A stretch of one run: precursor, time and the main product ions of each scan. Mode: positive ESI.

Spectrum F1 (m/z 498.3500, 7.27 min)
mz: 104.046; 125.071; 184.075; 185.071; 186.029; 478.383; 479.387; 480.376
norm. int.: 1; 1; 100; 36; 17; 4; 77; 70

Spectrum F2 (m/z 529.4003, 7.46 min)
mz: 124.976; 184.079; 185.048; 511.497; 512.458; 513.229
norm. int.: 2; 100; 18; 47; 73; 1

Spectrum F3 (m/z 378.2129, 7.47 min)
mz: 95.078; 99.131; 101.033; 111.121; 113.034; 114.974; 123.053; 129.106; 131.104; 137.080; 141.140; 142.125; 155.121; 157.133; 159.054; 165.201; 177.194; 187.117; 195.126; 196.135; 248.191; 263.891; 285.031; 301.200; 311.200; 315.051; 318.313; 319.299; 322.178; 327.231; 332.315; 342.115; 343.204; 350.378; 360.347; 361.305
norm. int.: 8; 50; 14; 18; 26; 37; 23; 7; 11; 8; 23; 7; 12; 36; 9; 6; 9; 8; 27; 13; 31; 6; 10; 8; 8; 9; 27; 11; 12; 9; 9; 14; 21; 8; 100; 80

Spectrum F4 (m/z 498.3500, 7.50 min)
mz: 104.107; 105.110; 106.111; 125.000; 184.074; 185.077; 186.078; 258.110; 314.278; 315.281; 479.333; 480.336; 498.347
norm. int.: 38; 12; 1; 1; 100; 34; 17; 1; 2; 1; 6; 6; 13

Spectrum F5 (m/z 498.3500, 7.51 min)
mz: 184.218; 185.133; 186.134; 479.449; 480.229
norm. int.: 36; 12; 2; 100; 33

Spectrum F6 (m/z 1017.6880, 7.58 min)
mz: 104.107; 125.000; 184.074; 258.111; 478.331; 496.341; 504.346; 522.357
norm. int.: 16; 3; 100; 1; 5; 26; 1; 5

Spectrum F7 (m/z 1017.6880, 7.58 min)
mz: 478.355; 496.371; 497.057; 504.387; 510.380; 519.383; 520.321; 522.348; 536.381; 625.499; 679.538; 958.731
norm. int.: 17; 91; 3; 12; 8; 1; 1; 100; 6; 42; 8; 2

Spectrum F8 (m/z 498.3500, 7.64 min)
mz: 104.107; 105.110; 106.111; 125.000; 184.074; 185.077; 186.078; 258.113; 314.278; 315.280; 479.334; 480.336; 498.347
norm. int.: 44; 13; 2; 1; 100; 36; 25; 1; 2; 2; 3; 10; 22

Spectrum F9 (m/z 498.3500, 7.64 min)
mz: 104.118; 105.112; 184.096; 185.048; 186.087; 478.459; 479.399; 480.350; 480.986
norm. int.: 7; 3; 32; 11; 3; 3; 100; 50; 2

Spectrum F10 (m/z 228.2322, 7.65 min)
mz: 102.124; 112.010; 126.039; 127.084; 130.125; 140.087; 147.006; 151.173; 164.206; 168.185; 169.091; 170.128; 182.185; 184.932; 187.110; 192.174; 196.194; 200.193; 210.259; 211.162; 228.229
norm. int.: 43; 7; 4; 5; 8; 4; 2; 5; 6; 7; 24; 100; 14; 4; 7; 22; 6; 18; 70; 31; 36

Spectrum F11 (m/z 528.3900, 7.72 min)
mz: 104.107; 184.074; 258.111; 283.264; 345.328; 510.384; 528.394
norm. int.: 43; 100; 2; 1; 2; 11; 37

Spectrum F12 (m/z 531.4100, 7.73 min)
mz: 104.107; 105.110; 106.111; 184.074; 185.077; 186.078; 258.110; 259.113; 347.337; 512.394; 513.396
norm. int.: 46; 13; 1; 100; 35; 18; 1; 1; 1; 9; 14

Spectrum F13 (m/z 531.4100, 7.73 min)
mz: 184.076; 185.051; 186.073; 390.383; 511.775; 512.431; 513.384; 514.027
norm. int.: 26; 9; 2; 1; 4; 100; 45; 1

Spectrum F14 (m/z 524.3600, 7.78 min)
mz: 184.074; 185.065; 186.099; 504.503; 505.429; 506.419
norm. int.: 30; 10; 6; 5; 57; 100

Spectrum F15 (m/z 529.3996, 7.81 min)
mz: 184.057; 185.041; 389.296; 511.432; 512.379; 513.045
norm. int.: 40; 6; 3; 70; 100; 3

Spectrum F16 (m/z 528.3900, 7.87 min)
mz: 104.107; 184.074; 258.111; 345.328; 451.311; 510.384; 528.395
norm. int.: 51; 100; 3; 3; 1; 15; 50

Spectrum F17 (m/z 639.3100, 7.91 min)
mz: 147.117; 184.074; 337.025; 338.027; 339.030; 393.087; 394.091; 395.093; 470.123; 471.124; 525.181; 526.185; 527.188; 581.244; 582.248; 583.251; 639.313
norm. int.: 1; 2; 4; 4; 2; 6; 10; 7; 3; 3; 3; 18; 33; 3; 36; 100; 16

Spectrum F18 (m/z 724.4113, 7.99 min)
mz: 184.101; 185.094; 335.264; 397.067; 398.044; 451.373; 453.169; 454.364; 496.292; 498.897; 533.466; 568.446; 574.273; 593.384; 594.479; 617.950; 634.504; 635.453; 637.441; 638.375; 650.441; 659.036; 660.507; 661.462; 663.643; 664.577; 665.472; 666.506; 674.400; 678.350; 689.485; 692.499; 705.693; 706.556; 707.548; 716.093
norm. int.: 45; 15; 12; 13; 12; 19; 16; 12; 12; 14; 13; 11; 28; 18; 26; 14; 15; 16; 45; 36; 15; 17; 13; 15; 24; 43; 78; 12; 17; 16; 21; 100; 39; 73; 90; 12

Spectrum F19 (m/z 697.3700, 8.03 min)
mz: 184.115; 295.192; 311.309; 323.164; 337.224; 351.171; 367.243; 381.258; 393.335; 395.281; 411.321; 423.157; 453.434; 497.335; 509.364; 525.307; 559.497; 565.273; 567.320; 581.482; 606.367; 609.309; 623.390; 633.459; 636.364; 637.396; 638.400; 639.478; 651.484; 654.419; 659.374; 660.491; 665.584; 678.864; 679.513; 680.519
norm. int.: 10; 7; 17; 11; 7; 10; 9; 7; 9; 8; 9; 6; 14; 7; 8; 10; 9; 8; 22; 7; 7; 11; 10; 25; 15; 100; 29; 17; 7; 9; 40; 10; 9; 25; 32; 32

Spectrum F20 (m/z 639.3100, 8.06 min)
mz: 337.023; 338.029; 393.086; 394.090; 395.090; 525.177; 526.185; 527.188; 581.252; 582.247; 583.250; 639.312
norm. int.: 1; 1; 2; 4; 3; 1; 9; 19; 1; 21; 100; 31

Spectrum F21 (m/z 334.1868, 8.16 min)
mz: 99.085; 100.999; 109.092; 111.053; 113.130; 115.048; 123.120; 131.095; 138.942; 141.189; 149.139; 151.047; 157.139; 165.158; 167.196; 169.086; 171.176; 173.117; 187.096; 189.145; 203.180; 207.240; 215.222; 241.261; 257.235; 260.244; 270.949; 274.265; 288.253; 289.350; 292.174; 298.298; 299.160; 302.314; 316.263; 317.240
norm. int.: 27; 32; 13; 15; 22; 26; 14; 5; 6; 11; 19; 8; 20; 7; 11; 36; 23; 5; 8; 6; 7; 6; 25; 5; 10; 7; 6; 11; 6; 5; 9; 8; 13; 10; 67; 100

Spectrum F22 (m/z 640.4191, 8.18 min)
mz: 223.189; 237.192; 253.152; 254.861; 281.264; 283.192; 325.192; 337.221; 339.153; 367.233; 379.188; 381.327; 383.263; 395.278; 397.119; 409.220; 411.336; 437.265; 439.337; 453.247; 467.331; 509.391; 510.752; 511.411; 553.388; 565.425; 567.356; 581.298; 583.465; 585.410; 597.356; 605.777; 608.410; 609.466; 623.407; 624.547
norm. int.: 5; 4; 5; 5; 5; 10; 6; 4; 6; 7; 5; 7; 6; 6; 8; 6; 5; 5; 7; 8; 6; 5; 9; 19; 11; 9; 9; 22; 16; 8; 10; 4; 4; 100; 34; 13

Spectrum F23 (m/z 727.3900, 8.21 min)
mz: 119.068; 184.073; 231.088; 287.027; 293.359; 349.083; 369.183; 529.101; 529.146; 537.309; 557.211; 613.271; 630.801; 669.333; 689.255; 727.387
norm. int.: 2; 4; 2; 2; 2; 2; 12; 1; 2; 2; 4; 37; 2; 100; 2; 39

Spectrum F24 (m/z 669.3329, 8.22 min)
mz: 147.117; 175.016; 181.026; 189.032; 227.047; 231.078; 239.047; 241.063; 245.094; 257.058; 283.110; 295.110; 297.126; 313.121; 327.137; 339.173; 353.189; 369.183; 383.199; 501.145; 557.208; 613.271; 669.333
norm. int.: 1; 1; 21; 4; 3; 1; 1; 2; 8; 2; 13; 1; 2; 32; 2; 3; 3; 100; 4; 4; 52; 82; 33

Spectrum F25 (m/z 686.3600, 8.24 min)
mz: 184.046; 311.309; 341.224; 355.326; 357.133; 369.125; 386.343; 395.251; 401.209; 425.341; 429.204; 430.337; 431.246; 442.225; 454.496; 504.362; 556.503; 565.366; 591.412; 598.439; 609.431; 610.380; 626.471; 627.492; 628.457; 633.458; 642.024; 650.353; 651.483; 654.486; 667.594; 668.686; 669.455; 670.285
norm. int.: 16; 1; 2; 1; 1; 1; 3; 1; 3; 2; 3; 2; 5; 1; 1; 1; 2; 1; 1; 1; 1; 1; 4; 5; 3; 2; 1; 1; 6; 1; 2; 11; 100; 1

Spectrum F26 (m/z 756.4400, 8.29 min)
mz: 184.079; 311.254; 357.261; 475.101; 476.266; 477.222; 486.133; 532.464; 568.379; 569.784; 625.373; 626.430; 634.859; 635.490; 657.469; 660.504; 667.538; 669.342; 670.154; 671.196; 679.637; 695.286; 696.446; 697.490; 698.377; 703.457; 712.471; 713.659; 720.479; 721.513; 724.491; 737.646; 738.583; 739.499; 747.290; 748.171
norm. int.: 2; 2; 1; 1; 1; 3; 1; 1; 1; 1; 1; 2; 2; 3; 1; 2; 1; 100; 2; 2; 1; 2; 7; 12; 1; 2; 1; 2; 2; 3; 6; 3; 10; 6; 18; 2

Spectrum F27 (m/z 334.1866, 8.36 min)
mz: 99.127; 109.125; 111.129; 113.104; 121.120; 127.046; 131.099; 136.987; 139.129; 141.101; 149.131; 155.154; 157.151; 165.166; 167.006; 169.125; 171.146; 193.143; 201.218; 204.192; 215.172; 225.149; 229.254; 241.287; 257.238; 259.131; 271.210; 272.200; 274.317; 288.209; 289.299; 292.211; 299.214; 306.313; 316.217; 317.244
norm. int.: 13; 13; 8; 18; 5; 4; 14; 3; 7; 4; 9; 5; 12; 6; 8; 20; 20; 4; 4; 9; 15; 4; 3; 6; 4; 4; 6; 3; 10; 6; 4; 4; 12; 5; 39; 100

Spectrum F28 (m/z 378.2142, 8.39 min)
mz: 97.065; 98.975; 99.044; 115.075; 141.092; 318.211; 319.195; 320.202; 336.222; 337.206
norm. int.: 2; 4; 2; 1; 1; 100; 28; 1; 27; 2

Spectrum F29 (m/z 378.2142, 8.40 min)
mz: 99.127; 101.109; 111.052; 113.029; 115.125; 123.160; 137.068; 141.057; 142.046; 151.130; 155.110; 156.992; 159.167; 169.111; 171.199; 177.129; 195.159; 196.210; 247.302; 248.234; 266.306; 289.300; 290.173; 315.181; 316.308; 318.231; 319.232; 320.239; 333.333; 336.170; 337.219; 342.149; 343.179; 359.334; 360.286; 361.184
norm. int.: 12; 4; 5; 4; 5; 5; 2; 3; 2; 3; 1; 9; 2; 2; 2; 2; 6; 1; 1; 5; 2; 2; 2; 2; 1; 67; 100; 5; 4; 7; 3; 4; 5; 6; 18; 15

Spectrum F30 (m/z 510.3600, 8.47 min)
mz: 104.091; 105.082; 184.028; 198.125; 279.213; 280.017; 297.150; 311.266; 380.334; 407.249; 421.304; 449.376; 450.365; 451.322; 452.243; 465.284; 474.301; 475.346; 491.451; 492.362; 493.396
norm. int.: 5; 6; 23; 4; 3; 1; 2; 1; 1; 1; 2; 2; 3; 2; 2; 2; 2; 4; 5; 100; 17

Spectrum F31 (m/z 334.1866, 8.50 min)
mz: 101.128; 109.134; 113.109; 123.127; 125.162; 131.084; 139.135; 141.126; 142.994; 149.123; 153.109; 155.144; 157.080; 167.152; 169.147; 171.167; 187.187; 191.209; 193.225; 204.237; 215.196; 241.219; 243.008; 246.231; 257.264; 271.325; 274.341; 276.279; 288.258; 290.182; 291.179; 299.168; 306.294; 316.269; 317.282; 319.390
norm. int.: 11; 9; 12; 9; 5; 10; 7; 9; 3; 8; 5; 8; 13; 11; 21; 26; 3; 3; 5; 5; 17; 9; 7; 4; 8; 5; 8; 5; 3; 4; 4; 12; 4; 54; 100; 3

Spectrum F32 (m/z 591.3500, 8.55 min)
mz: 311.237; 313.106; 339.224; 375.266; 401.308; 405.337; 419.244; 421.346; 433.373; 435.405; 445.395; 449.256; 459.300; 461.251; 471.320; 473.346; 477.321; 487.366; 491.333; 493.259; 501.338; 503.380; 515.298; 529.495; 531.318; 533.326; 537.410; 545.403; 547.098; 555.390; 556.347; 559.424; 572.566; 573.415; 574.354; 582.605
norm. int.: 11; 5; 66; 5; 5; 4; 4; 4; 7; 8; 5; 5; 4; 13; 8; 4; 9; 5; 6; 6; 4; 10; 7; 4; 26; 19; 4; 7; 6; 14; 5; 7; 14; 100; 40; 4

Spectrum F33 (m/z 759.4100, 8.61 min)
mz: 123.042; 133.086; 134.090; 149.045; 177.112; 181.084; 184.074; 185.077; 195.099; 209.078; 221.085; 237.111; 241.063; 245.094; 253.105; 255.121; 281.051; 282.051; 283.264; 284.267; 299.063; 300.063; 301.157; 311.146; 341.020; 342.016; 355.069; 356.073; 359.028; 371.197; 401.209; 415.036; 416.039; 430.090; 700.399; 701.360
norm. int.: 4; 16; 3; 3; 5; 2; 33; 3; 4; 2; 2; 2; 6; 8; 2; 2; 6; 2; 100; 88; 4; 2; 2; 2; 3; 2; 2; 2; 2; 6; 89; 3; 3; 2; 2; 37

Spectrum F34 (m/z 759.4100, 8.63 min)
mz: 183.988; 281.031; 283.249; 284.247; 415.136; 459.102; 503.196; 504.114; 629.446; 661.452; 697.538; 699.551; 701.389; 715.582; 740.541; 741.610; 742.572
norm. int.: 1; 1; 29; 6; 1; 1; 1; 1; 2; 1; 1; 4; 100; 1; 3; 50; 25

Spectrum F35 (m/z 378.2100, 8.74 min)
mz: 95.102; 97.106; 99.062; 113.100; 117.127; 123.088; 125.148; 139.139; 141.144; 157.075; 159.112; 165.115; 169.208; 181.155; 187.230; 195.207; 231.221; 248.227; 255.128; 262.241; 278.127; 301.220; 303.230; 311.241; 315.323; 318.185; 319.221; 327.353; 332.307; 333.309; 334.240; 336.384; 340.299; 342.388; 343.321; 361.223
norm. int.: 20; 48; 59; 43; 9; 37; 11; 16; 28; 57; 12; 10; 9; 8; 10; 19; 17; 41; 11; 8; 9; 16; 9; 8; 14; 56; 16; 8; 9; 13; 12; 10; 12; 30; 18; 100

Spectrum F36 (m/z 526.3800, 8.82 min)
mz: 125.016; 184.050; 185.075; 186.099; 199.205; 327.207; 466.044; 491.335; 506.504; 507.495; 508.440; 509.435
norm. int.: 2; 84; 36; 21; 2; 2; 1; 1; 3; 33; 100; 30

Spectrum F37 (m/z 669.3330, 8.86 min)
mz: 147.117; 175.016; 181.027; 189.032; 227.048; 231.079; 241.063; 245.094; 257.058; 283.110; 295.110; 297.126; 313.121; 327.137; 339.173; 353.189; 369.183; 383.199; 501.145; 557.208; 613.271; 669.333
norm. int.: 1; 1; 18; 3; 3; 1; 2; 8; 2; 12; 1; 1; 31; 1; 3; 3; 100; 3; 4; 55; 93; 39

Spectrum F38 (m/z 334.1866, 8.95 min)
mz: 95.114; 97.057; 99.054; 101.102; 113.124; 115.141; 123.133; 125.131; 139.127; 141.079; 149.132; 151.146; 155.141; 157.148; 163.188; 167.145; 169.137; 171.087; 204.255; 215.155; 217.247; 221.172; 223.172; 243.244; 249.171; 251.266; 257.108; 272.257; 274.137; 288.262; 289.354; 290.273; 292.131; 299.210; 316.224; 317.250
norm. int.: 4; 34; 19; 26; 16; 19; 9; 5; 5; 9; 23; 8; 4; 26; 6; 33; 27; 25; 10; 23; 4; 4; 5; 4; 6; 4; 15; 4; 11; 4; 5; 7; 5; 20; 68; 100

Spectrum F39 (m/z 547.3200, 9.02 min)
mz: 104.107; 105.110; 137.887; 146.982; 262.253; 341.305; 342.308; 487.280; 488.284; 528.412; 528.516; 529.429
norm. int.: 68; 8; 1; 9; 1; 2; 2; 100; 88; 1; 5; 1

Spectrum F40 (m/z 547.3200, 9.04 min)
mz: 417.327; 433.193; 459.398; 487.290; 488.275; 489.315; 511.363; 528.496; 529.428; 530.404; 538.053
norm. int.: 1; 1; 2; 100; 47; 2; 2; 5; 13; 5; 1

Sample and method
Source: Homo sapiens
MS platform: LTQ Velos ETD
Study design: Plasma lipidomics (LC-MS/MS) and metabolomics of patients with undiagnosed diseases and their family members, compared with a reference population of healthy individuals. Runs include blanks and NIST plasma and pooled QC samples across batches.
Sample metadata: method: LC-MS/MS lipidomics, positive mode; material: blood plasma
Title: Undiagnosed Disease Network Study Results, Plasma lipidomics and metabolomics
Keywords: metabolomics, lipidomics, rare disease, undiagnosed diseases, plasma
